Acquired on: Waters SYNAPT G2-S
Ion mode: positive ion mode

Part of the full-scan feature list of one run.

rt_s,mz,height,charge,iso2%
736,718.5263,4.1e2,-,-
736,649.5125,3.7e2,-,-
739,814.5306,2.3e3,-,-
739,840.5535,1.7e3,-,-
739,830.5081,1.2e3,1,-
739,383.3267,7.3e2,-,-
739,728.5685,6.1e2,1,-
739,709.5308,5.7e2,-,-
739,784.4802,4.8e2,-,-
739,747.4915,4.6e2,-,-
739,136.0868,3.4e2,-,-
744,317.1203,1.4e3,-,-
744,713.5282,9.1e2,-,-
744,717.5137,8.9e2,-,-
744,230.1414,7.6e2,-,-
744,811.5486,5.2e2,-,-
744,125.0711,4.1e2,-,-
744,227.1259,3.4e2,-,-
747,685.5505,1.7e3,-,-
747,708.6252,1.5e3,-,-
747,257.1363,1.0e3,-,-
747,137.1075,9.2e2,-,-
747,789.5304,9.0e2,-,-
747,793.5395,8.1e2,-,-
747,820.5691,7.3e2,-,-
747,727.5418,7.2e2,-,-
747,702.5321,7.1e2,-,-
747,776.5053,6.8e2,-,-
747,801.5321,6.3e2,-,-
747,836.5227,5.1e2,-,-
747,785.4878,5.0e2,-,-
747,827.5955,4.9e2,-,-
747,165.1388,4.2e2,-,-
747,774.5216,3.7e2,-,-
752,716.5206,1.5e3,-,-
752,720.6285,1.3e3,-,-
752,711.5433,1.3e3,-,-
752,692.5947,1.3e3,-,-
752,719.5345,1.2e3,-,-
752,743.4533,1.1e3,-,-
752,722.6416,9.7e2,-,-
752,695.5680,9.7e2,-,-
752,821.5147,8.2e2,-,-
752,175.1325,7.6e2,-,-
752,727.6403,5.9e2,-,-
752,759.4336,5.1e2,-,-
752,780.4977,4.6e2,-,-
756,713.5208,1.9e3,-,-
756,199.1815,1.3e3,-,-
756,796.5235,1.1e3,-,-
756,793.0535,9.7e2,-,-
756,687.5074,7.9e2,1,-
756,828.6045,6.2e2,-,-
756,772.5930,5.3e2,-,-
756,789.5800,4.9e2,-,-
756,743.4760,4.7e2,-,-
759,743.4602,9.5e2,-,-
759,816.0452,4.8e2,-,-
764,790.5395,1.2e3,-,-
764,822.5109,7.1e2,-,-
767,842.0627,8.4e2,-,-
767,808.0989,6.4e2,-,-
772,807.6332,5.8e2,-,-
772,770.5586,5.5e2,-,-
772,796.0641,3.8e2,-,-
776,666.5737,4.6e2,-,-
780,796.4998,1.4e3,-,-
780,326.3782,6.8e2,-,-
780,723.4756,6.7e2,-,-
780,139.1234,6.1e2,-,-
780,823.6545,5.9e2,-,-
780,843.5578,3.2e2,-,-
784,830.0634,8.0e2,-,-
784,804.0523,7.3e2,-,-
784,354.2840,7.1e2,-,-
784,808.0148,5.8e2,-,-
788,770.4663,8.9e2,-,-
788,632.6312,6.3e2,-,-
792,165.1136,1.1e3,-,-
792,213.1455,7.8e2,-,-
792,813.6712,5.0e2,-,-
796,217.1049,2.4e3,-,-
796,173.0786,1.6e3,-,-
796,273.1664,1.5e3,-,-
796,317.1195,1.5e3,-,-
796,709.6290,6.9e2,-,-
801,718.5500,2.1e3,-,-
801,357.1467,2.0e3,-,-
801,194.1176,1.6e3,-,-
801,158.0965,1.3e3,-,-
801,822.5469,1.2e3,-,-
804,369.3505,2.5e3,-,-
804,646.4864,2.2e3,-,-
804,763.4544,2.2e3,-,-
804,763.4934,2.1e3,-,-
804,836.5312,1.9e3,-,-
804,813.5405,1.9e3,-,-
809,735.4279,2.5e3,-,-
809,806.4944,1.2e3,-,-
809,788.5306,1.1e3,-,-
813,337.1811,2.5e3,-,-
813,259.8700,2.0e3,-,-
813,133.0634,1.8e3,-,-
813,230.8677,1.3e3,-,-
813,592.2612,1.3e3,-,-
817,154.9899,1.0e3,-,-
822,156.8900,2.5e3,-,-
822,291.8632,2.3e3,-,-
822,197.9163,1.8e3,-,-
822,239.8883,1.7e3,-,-
822,273.8556,1.7e3,-,-
822,200.8574,1.6e3,-,-
822,211.8937,1.1e3,-,-
822,229.8604,6.2e2,-,-
822,104.0086,5.8e2,-,-
822,238.8947,5.4e2,-,-
830,102.0132,1.9e3,-,-
830,260.8871,9.4e2,-,-
830,347.8154,7.5e2,-,-
830,130.0086,5.2e2,-,-
830,215.8648,4.1e2,-,-
834,217.8597,2.5e3,-,-
834,136.4625,7.1e2,-,-
834,140.9887,5.9e2,-,-
834,237.9413,5.7e2,-,-
834,308.8697,4.9e2,-,-
834,409.7583,4.6e2,-,-
834,198.9005,4.5e2,-,-
834,229.8833,4.0e2,-,-
834,231.9597,4.0e2,-,-
834,323.8333,3.5e2,-,-
834,152.4480,3.5e2,-,-
834,152.9241,3.3e2,-,-
838,135.9923,1.9e3,-,-
838,303.8841,1.8e3,1,-
838,172.8623,1.4e3,-,-
838,173.8698,1.2e3,-,-
838,149.9560,9.2e2,-,-
838,212.8806,6.8e2,-,-
838,329.8103,4.8e2,-,-
838,309.8535,4.7e2,-,-
838,201.9070,4.6e2,-,-
838,370.8309,3.6e2,-,-
842,234.8624,2.2e3,1,-
842,295.8368,1.4e3,-,-
842,237.9373,1.3e3,-,-
842,279.8646,1.2e3,-,-
842,453.7839,1.0e3,-,-
842,379.7853,7.6e2,-,-
842,297.8356,7.3e2,-,-
842,128.9715,6.2e2,-,-
842,215.9028,5.3e2,-,-
842,171.4196,5.3e2,-,-
842,187.4057,4.2e2,-,-
842,368.8320,4.1e2,-,-
842,308.8566,4.0e2,-,-
842,281.8627,3.7e2,-,-
842,240.8921,3.6e2,-,-
842,292.8569,3.3e2,-,-
842,180.4252,3.2e2,-,-
845,367.8241,1.1e3,-,-
845,196.4107,6.7e2,-,-
845,263.8636,5.2e2,-,-
845,226.8954,4.0e2,-,-
845,261.8574,3.9e2,-,-
845,243.8798,3.7e2,-,-
845,325.8305,2.5e2,-,-
850,219.9289,1.1e3,-,-
850,412.7610,1.0e3,-,-
850,363.7888,5.9e2,-,-
850,128.9511,5.9e2,-,-
850,396.7915,4.8e2,-,-
850,240.8842,4.6e2,-,-
850,322.8850,4.4e2,-,-
850,412.7958,4.4e2,-,-
850,313.8454,3.5e2,-,-
850,243.8857,3.5e2,-,-
850,189.8653,3.0e2,-,-
850,214.8975,2.7e2,-,-
850,122.9695,2.6e2,-,-
853,260.8641,6.5e2,-,-
853,127.9752,5.8e2,-,-
853,193.9491,5.6e2,-,-
853,240.3900,5.4e2,-,-
853,205.4164,3.3e2,-,-
853,311.8359,3.1e2,-,-
853,190.8723,2.8e2,-,-
853,266.8337,2.6e2,-,-
853,179.9381,2.5e2,-,-
858,210.9262,4.8e2,-,-
858,197.9196,4.3e2,-,-
858,232.8687,4.0e2,-,-
858,207.9326,3.6e2,-,-
858,312.8399,3.5e2,-,-
858,135.9459,3.1e2,-,-
858,286.8617,2.8e2,-,-
858,119.0906,2.8e2,-,-
862,216.9328,7.3e2,-,-
862,116.9766,5.3e2,-,-
862,402.8029,3.6e2,-,-
862,335.8251,3.1e2,-,-
862,252.8730,3.1e2,-,-
862,332.8202,2.8e2,-,-
862,216.8712,2.8e2,-,-
866,251.9005,1.2e3,-,-
866,197.9097,1.1e3,-,-
866,259.8785,3.1e2,-,-
866,333.8245,3.0e2,-,-
870,377.8506,1.9e2,-,-
873,234.9415,7.0e2,-,-
873,194.9377,4.2e2,-,-
873,125.9731,2.7e2,-,-
873,328.8160,2.5e2,-,-
878,257.8811,4.2e2,-,-
